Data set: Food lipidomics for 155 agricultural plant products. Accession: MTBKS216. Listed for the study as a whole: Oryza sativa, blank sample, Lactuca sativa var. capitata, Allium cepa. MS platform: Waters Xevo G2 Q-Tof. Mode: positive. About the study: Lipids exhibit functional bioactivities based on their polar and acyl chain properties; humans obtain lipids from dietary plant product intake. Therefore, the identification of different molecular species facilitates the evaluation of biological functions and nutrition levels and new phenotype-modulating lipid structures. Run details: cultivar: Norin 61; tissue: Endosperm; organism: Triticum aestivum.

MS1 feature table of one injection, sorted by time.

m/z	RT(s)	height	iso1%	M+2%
286.1677	861	9.1e2	-	-
171.1342	861	7.1e2	-	-
169.1224	861	6.6e2	-	-
246.1650	862	1.1e3	-	-
199.0928	862	1.2e3	-	-
241.1440	862	1.0e3	-	-
253.1434	862	9.7e2	-	-
304.1763	862	8.6e2	-	-
251.1888	862	7.9e2	-	-
253.1811	862	7.7e2	-	-
127.0763	862	6.9e2	-	-
193.1571	862	5.8e2	-	-
288.1819	862	1.4e3	-	-
267.1346	862	9.2e2	-	-
233.1588	862	8.3e2	-	-
129.0965	862	6.4e2	-	-
173.1158	862	6.2e2	-	-
245.1366	862	1.1e3	-	-
155.1097	862	8.4e2	-	-
251.1832	862	8.4e2	-	-
237.1552	863	7.5e2	-	-
229.1453	863	1.3e3	-	-
201.1123	863	1.2e3	-	-
228.1983	863	1.1e3	-	-
119.0882	863	9.8e2	-	-
262.1680	863	9.2e2	-	-
293.1754	863	7.4e2	-	-
295.1873	863	6.5e2	-	-
103.9573	863	1.1e3	-	-
255.1191	863	7.2e2	-	-
276.1420	863	7.0e2	-	-
253.1465	863	1.0e3	-	-
193.1217	863	7.2e2	-	-
218.1398	863	6.6e2	-	-
139.1117	863	5.9e2	-	-
239.1990	863	5.9e2	-	-
288.1776	864	1.1e3	-	-
139.0781	864	7.1e2	-	-
269.1742	864	6.5e2	-	-
228.1926	864	1.1e3	-	-
